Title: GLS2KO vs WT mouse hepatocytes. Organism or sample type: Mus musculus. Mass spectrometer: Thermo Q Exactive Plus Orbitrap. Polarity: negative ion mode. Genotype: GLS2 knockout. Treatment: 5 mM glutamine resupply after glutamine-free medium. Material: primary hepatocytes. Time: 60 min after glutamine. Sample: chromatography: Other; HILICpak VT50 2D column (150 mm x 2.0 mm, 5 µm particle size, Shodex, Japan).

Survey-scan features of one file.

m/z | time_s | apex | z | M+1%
578.6525 | 419 | 7.9e4 | - | -
658.6660 | 419 | 7.2e4 | - | -
125.9002 | 419 | 7.2e4 | - | -
125.8991 | 419 | 6.6e4 | - | -
113.0244 | 419 | 6.5e4 | - | -
157.0519 | 419 | 5.1e4 | - | -
640.6065 | 419 | 4.9e4 | - | -
706.5987 | 419 | 4.9e4 | - | -
476.7574 | 419 | 4.6e4 | - | -
582.6470 | 419 | 4.5e4 | - | -
592.6747 | 419 | 4.4e4 | - | -
704.6003 | 419 | 4.3e4 | - | -
782.6168 | 419 | 3.7e4 | - | -
544.7440 | 419 | 3.5e4 | - | -
586.6836 | 419 | 3.5e4 | - | -
458.6973 | 419 | 3.1e4 | - | -
774.5862 | 419 | 3.1e4 | - | -
482.7919 | 420 | 2.5e5 | - | -
550.7786 | 420 | 2.3e5 | - | -
300.8845 | 420 | 2.0e5 | - | -
348.8145 | 420 | 2.0e5 | - | -
480.7950 | 420 | 1.9e5 | - | -
540.7499 | 420 | 1.9e5 | - | -
416.8020 | 420 | 1.7e5 | - | -
618.7694 | 420 | 1.6e5 | - | -
608.7386 | 420 | 1.5e5 | - | -
548.7817 | 420 | 1.5e5 | - | -
542.7472 | 420 | 1.5e5 | - | -
474.7603 | 420 | 1.4e5 | - | -
470.7663 | 420 | 1.4e5 | - | -
358.8433 | 420 | 1.4e5 | - | -
532.7185 | 420 | 1.2e5 | - | -
371.9331 | 420 | 1.2e5 | - | -
666.6982 | 420 | 1.2e5 | - | -
676.7292 | 420 | 1.1e5 | - | -
484.7893 | 420 | 1.1e5 | - | -
590.6782 | 420 | 1.1e5 | - | -
668.6958 | 420 | 1.1e5 | - | -
656.6697 | 420 | 9.7e4 | - | -
552.7756 | 420 | 9.0e4 | - | -
